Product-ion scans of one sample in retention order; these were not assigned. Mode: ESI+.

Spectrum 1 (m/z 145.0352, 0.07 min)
mz = np.array([145.0353,122.0192,121.9659,120.9809,104.0084,102.9702,97.0076,84.9598])
intensity = np.array([3,100,7,3,3,9,11,46])

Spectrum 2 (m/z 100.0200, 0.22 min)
mz = np.array([95.0189,83.0144,82.0139,78.0093,77.0085,59.9990,58.9982])
intensity = np.array([10,5,100,3,57,5,69])

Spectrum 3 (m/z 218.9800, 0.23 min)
mz = np.array([218.9837,201.9738,200.9729,191.9896,190.9886,172.9780,162.9938,134.9988,116.9883,84.9598])
intensity = np.array([100,2,17,3,22,3,4,4,1,4])

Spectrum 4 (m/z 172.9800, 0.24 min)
mz = np.array([172.9779,163.9950,162.9939,149.9404,134.9993,132.9030,128.0192,117.9697,105.0034,84.9600])
intensity = np.array([15,13,100,23,31,17,18,13,25,25])

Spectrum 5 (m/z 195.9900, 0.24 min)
mz = np.array([190.9887,190.9529,162.9939,150.0070,149.0082,141.0025,140.0025,128.0191,102.9702,84.9598])
intensity = np.array([100,20,30,47,61,19,46,16,23,99])

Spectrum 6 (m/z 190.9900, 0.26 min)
mz = np.array([190.9888,180.9600,172.9429,162.9939,149.0082,128.0193,105.0033,102.9704,86.9928,84.9599])
intensity = np.array([100,57,9,12,11,41,26,18,15,89])

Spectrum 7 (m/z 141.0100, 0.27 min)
mz = np.array([136.0011,128.0192,118.9914,118.0349,117.9905,105.0033,100.0244,99.9799,82.0139,58.9538])
intensity = np.array([56,18,6,34,71,11,100,8,17,32])

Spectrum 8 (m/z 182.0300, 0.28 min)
mz = np.array([159.0170,156.9972,141.0066,137.0022,136.0011,128.0193,118.9913,117.9905,99.9799,58.9538])
intensity = np.array([9,3,10,5,82,9,6,100,11,9])

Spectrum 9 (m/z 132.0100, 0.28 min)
mz = np.array([118.0349,117.9905,114.0401,100.0244,99.9799,90.9033,82.0139,77.0086,72.9374,58.9538])
intensity = np.array([38,57,7,100,7,24,16,8,9,41])

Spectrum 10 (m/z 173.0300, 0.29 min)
mz = np.array([149.9406,141.0068,137.0020,136.0011,131.9299,118.9914,117.9905,99.9800,90.9033,58.9538])
intensity = np.array([33,6,7,83,15,8,100,12,14,10])

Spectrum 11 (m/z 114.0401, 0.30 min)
mz = np.array([101.0251,100.0244,95.0190,90.9477,82.0139,80.0346,77.0086,72.9374,71.0294,58.9983])
intensity = np.array([8,100,4,14,18,3,14,33,18,9])

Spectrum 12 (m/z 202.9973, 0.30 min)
mz = np.array([197.9916,179.9806,156.9970,147.9916,145.9894,138.9862,118.0349,102.0913,100.0244,82.0140])
intensity = np.array([67,70,51,44,12,15,34,14,100,21])

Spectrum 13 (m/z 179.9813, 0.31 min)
mz = np.array([179.9808,174.9744,156.9633,123.0402,118.0349,101.0251,100.0244,84.9599,82.0139,56.9653])
intensity = np.array([39,4,3,3,36,7,100,5,17,4])

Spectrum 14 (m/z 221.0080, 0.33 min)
mz = np.array([202.9976,198.9930,198.9268,197.9917,180.9824,179.9811,118.0349,100.0244,84.9601,82.0140])
intensity = np.array([6,7,5,100,9,92,16,58,7,17])

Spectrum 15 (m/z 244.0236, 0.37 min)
mz = np.array([221.0076,220.9824,202.9970,198.9920,197.9918,180.9818,179.9810,118.0350,100.0244,82.0140])
intensity = np.array([4,3,11,3,97,9,100,14,38,13])

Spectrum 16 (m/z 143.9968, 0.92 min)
mz = np.array([122.0192,121.9661,120.9808,120.0236,103.9554,102.9702,97.0076,84.9598,62.9294,56.9653])
intensity = np.array([56,55,6,35,6,21,17,100,11,3])

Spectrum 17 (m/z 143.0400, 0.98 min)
mz = np.array([120.9808,120.0236,118.9631,102.9704,102.0129,97.0076,84.9598,78.9973,60.9581])
intensity = np.array([5,92,3,19,6,26,100,8,3])

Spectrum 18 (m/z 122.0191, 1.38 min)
mz = np.array([122.0192,116.9660,102.9701,100.0244,99.0032,97.0076,84.9597,79.0181,78.9973,62.9294])
intensity = np.array([100,4,6,5,4,28,22,4,2,11])

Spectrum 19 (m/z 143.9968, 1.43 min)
mz = np.array([122.0192,121.9662,120.9811,120.0236,102.9702,97.0076,84.9598,78.9973,62.9294,56.9653])
intensity = np.array([48,14,7,33,21,14,100,3,3,3])

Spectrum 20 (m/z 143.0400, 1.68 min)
mz = np.array([120.9807,120.0236,102.9702,102.0130,97.0076,84.9598,78.9972,60.9870,60.9582])
intensity = np.array([6,99,19,7,26,100,5,2,2])

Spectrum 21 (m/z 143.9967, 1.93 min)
mz = np.array([122.0192,121.9661,120.9809,120.0236,102.9703,102.0130,97.0076,84.9598,79.0180,78.9972])
intensity = np.array([55,10,7,39,18,3,17,100,3,4])

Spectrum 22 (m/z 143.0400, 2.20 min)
mz = np.array([143.0395,120.9808,120.0235,102.9702,102.0129,97.0076,84.9597,78.9971,60.9869,60.9581])
intensity = np.array([2,5,100,14,8,27,66,6,3,6])

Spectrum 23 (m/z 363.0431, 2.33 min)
mz = np.array([363.0434,353.0587,335.0479,233.1198,208.0400])
intensity = np.array([47,100,29,9,31])

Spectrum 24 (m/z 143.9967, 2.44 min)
mz = np.array([122.0192,121.9662,120.9807,120.0236,102.9702,97.0076,88.0233,84.9598,79.0180,78.9971])
intensity = np.array([79,18,5,58,20,23,5,100,8,6])

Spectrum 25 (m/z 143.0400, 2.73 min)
mz = np.array([120.9807,120.0236,102.9703,102.0132,97.0076,88.0231,84.9598,79.0180,78.9971,60.9581])
intensity = np.array([3,100,10,7,30,6,46,11,5,8])

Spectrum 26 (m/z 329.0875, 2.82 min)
mz = np.array([255.0430,254.0405,204.0443,174.0837,156.0115,125.0709,124.0868,108.0444,107.0608,92.0495])
intensity = np.array([5,100,6,80,40,16,3,23,3,3])

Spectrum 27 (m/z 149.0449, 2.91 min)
mz = np.array([149.0449,131.0321,130.9662,130.0296,125.9609,121.0286,107.9503,97.0075,89.9398,88.9525])
intensity = np.array([24,19,74,100,67,16,85,18,74,13])

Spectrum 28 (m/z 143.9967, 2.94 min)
mz = np.array([122.0191,121.9660,120.9806,120.0235,102.9702,97.0076,88.0232,84.9597,79.0180,60.9581])
intensity = np.array([100,24,7,69,17,27,8,82,14,6])

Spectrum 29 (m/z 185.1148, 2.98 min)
mz = np.array([185.1148,162.0077,143.9969,125.9864,120.9811,120.9655,102.9701,84.9598])
intensity = np.array([35,11,16,4,4,2,20,100])

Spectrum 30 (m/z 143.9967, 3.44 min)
mz = np.array([122.0192,121.9661,120.9812,120.0236,102.9703,97.0076,88.0232,84.9598,79.0180,60.9582])
intensity = np.array([100,26,5,62,13,27,11,67,21,6])

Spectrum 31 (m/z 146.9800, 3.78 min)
mz = np.array([130.0289,124.0149,123.9645,123.0226,122.0193,105.9542,104.9075,97.0077,64.9552,64.9275])
intensity = np.array([21,58,100,14,19,5,6,6,8,16])

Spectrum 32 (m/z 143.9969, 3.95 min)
mz = np.array([122.0192,121.9662,120.0236,102.9704,97.0076,88.0233,84.9598,79.0181,70.0129,60.9581])
intensity = np.array([100,30,53,10,23,21,55,35,6,7])

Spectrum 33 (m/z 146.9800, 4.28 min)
mz = np.array([130.0287,124.0149,123.9644,123.0226,122.0191,105.9540,97.0076,91.0539,64.9550,64.9275])
intensity = np.array([13,54,100,5,15,6,5,5,7,21])

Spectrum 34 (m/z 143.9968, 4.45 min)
mz = np.array([122.0192,121.9661,120.0236,97.0076,88.0232,84.9597,79.0180,70.0128,62.9295,60.9581])
intensity = np.array([100,40,49,28,33,53,56,12,10,11])

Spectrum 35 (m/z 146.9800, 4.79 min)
mz = np.array([146.9802,130.0285,124.0150,123.9643,123.0226,122.0193,105.9534,97.0077,64.9551,64.9276])
intensity = np.array([3,4,20,100,4,8,8,3,3,20])

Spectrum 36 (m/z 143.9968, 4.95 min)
mz = np.array([122.0192,121.9662,120.0236,97.0076,88.0232,84.9598,79.0181,70.0131,62.9295,60.9581])
intensity = np.array([100,64,33,19,30,46,60,8,13,9])

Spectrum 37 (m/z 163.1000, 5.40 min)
mz = np.array([163.0979,140.9727,140.0299,139.9823,123.0794,118.0351,116.9664,113.9641,100.0244,82.0142])
intensity = np.array([87,11,23,28,5,27,17,16,100,16])

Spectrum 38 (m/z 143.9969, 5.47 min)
mz = np.array([122.0192,121.9662,120.0236,97.0076,88.0232,84.9598,79.0180,70.0128,62.9294,60.9581])
intensity = np.array([73,100,19,11,35,38,69,11,21,9])

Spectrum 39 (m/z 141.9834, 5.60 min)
mz = np.array([120.0236,118.9674,88.0232,79.0181,72.9374,70.0130,60.9581,59.9307,58.9611,56.9653])
intensity = np.array([34,77,52,100,18,15,19,14,12,14])

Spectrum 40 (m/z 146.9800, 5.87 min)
mz = np.array([146.9803,124.0149,123.9644,122.0192,105.9538,64.9276])
intensity = np.array([4,16,100,4,8,20])

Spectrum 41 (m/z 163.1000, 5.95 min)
mz = np.array([163.0978,140.9722,140.0298,139.9822,131.9740,118.0348,113.9634,100.0244,82.0139,72.9373])
intensity = np.array([100,6,18,18,15,26,30,68,7,7])

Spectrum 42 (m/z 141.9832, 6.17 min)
mz = np.array([120.0234,118.9673,113.9635,88.0232,79.0180,72.9374,60.9581,59.9307,58.9611,56.9652])
intensity = np.array([25,100,11,47,97,19,31,13,15,15])

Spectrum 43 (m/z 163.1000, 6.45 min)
mz = np.array([163.0977,140.0299,139.9820,131.9740,123.0791,118.0347,113.9637,100.0243,82.0139,72.9373])
intensity = np.array([100,9,11,12,5,27,34,62,12,11])

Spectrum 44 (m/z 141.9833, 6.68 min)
mz = np.array([118.9674,113.9638,88.0232,79.0180,72.9374,70.0129,60.9580,59.9308,58.9611,56.9652])
intensity = np.array([39,6,52,100,7,14,7,8,4,9])

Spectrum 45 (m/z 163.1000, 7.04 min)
mz = np.array([163.0977,140.9723,131.9744,123.0793,122.0710,118.0348,113.9636,105.0334,100.0244,72.9373])
intensity = np.array([100,4,13,7,12,14,40,8,52,11])

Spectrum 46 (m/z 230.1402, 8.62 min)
mz = np.array([230.1417,199.9371,189.1126,148.0872])
intensity = np.array([100,7,10,38])

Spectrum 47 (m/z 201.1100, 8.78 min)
mz = np.array([201.1136,160.0869,129.0609,119.9572,117.9590,98.0190,88.8650,81.9501,78.9309,76.9328])
intensity = np.array([100,9,7,17,10,7,7,7,11,7])

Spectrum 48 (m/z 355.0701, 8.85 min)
mz = np.array([355.0702,285.0100,131.0883,117.0726,95.0158,93.0368,91.0574,79.0212,73.0472,61.0108])
intensity = np.array([34,61,21,20,33,23,100,19,32,16])

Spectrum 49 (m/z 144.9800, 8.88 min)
mz = np.array([144.9822,121.9662,103.9556,62.9295])
intensity = np.array([5,100,10,22])

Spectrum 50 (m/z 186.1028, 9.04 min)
mz = np.array([186.1029,160.0872,145.9807,145.0017,129.1040,123.9645,122.9644,121.9663,88.0216,83.0855])
intensity = np.array([28,11,13,7,6,29,100,7,96,22])

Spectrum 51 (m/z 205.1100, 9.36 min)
mz = np.array([205.1080,163.0978,154.9900,131.9742,113.9637,90.9476,72.9374])
intensity = np.array([5,3,9,44,100,5,10])

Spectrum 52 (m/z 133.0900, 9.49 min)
mz = np.array([117.9595,101.0103,99.0061,98.0072,97.0097,91.0540,90.0006,89.0597,89.0020,88.0043])
intensity = np.array([19,4,6,52,4,4,16,32,100,4])

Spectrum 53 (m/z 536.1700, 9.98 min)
mz = np.array([415.0373,344.9771,300.0615,299.0612,281.0501,239.0952,167.0554,149.0448,91.0574,73.0471])
intensity = np.array([11,13,12,100,11,11,45,19,23,11])

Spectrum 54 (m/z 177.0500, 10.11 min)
mz = np.array([149.0598,111.9680,107.0489,60.9024])
intensity = np.array([100,9,50,5])

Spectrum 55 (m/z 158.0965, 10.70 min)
mz = np.array([158.0964,135.9699,117.9595,115.9639,102.0912,94.9433,76.9331,57.9939,57.0703])
intensity = np.array([100,2,8,3,20,2,2,1,3])

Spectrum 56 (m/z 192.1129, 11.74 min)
mz = np.array([192.1112,175.0862,164.1180,151.0864,150.1024,150.0773,150.0660,149.0821,147.0914,123.0916])
intensity = np.array([100,18,15,29,55,18,27,14,17,13])

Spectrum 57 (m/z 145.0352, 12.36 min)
mz = np.array([145.0350,126.9554,122.0192,121.9661,120.9808,104.0083,102.9701,97.0076,84.9598,62.9294])
intensity = np.array([3,3,100,30,3,3,5,10,29,7])

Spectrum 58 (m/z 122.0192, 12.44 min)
mz = np.array([122.0192,116.9661,102.9703,99.0032,97.0076,84.9598,78.9971,62.9294,60.9868,56.9652])
intensity = np.array([100,4,2,4,28,19,6,7,3,2])

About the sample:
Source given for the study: C57BL/6N
Instrument: Q Exactive
Extract: methanol-water (1:1)
Latitude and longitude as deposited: 42.06 N, 87.67 W
Time: post stress
Method: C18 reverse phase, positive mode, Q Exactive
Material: drinking water
Project: ONR Primary - Stool
Tags: sleep, GNPS, ONR, Stool, Metabolomics
Repository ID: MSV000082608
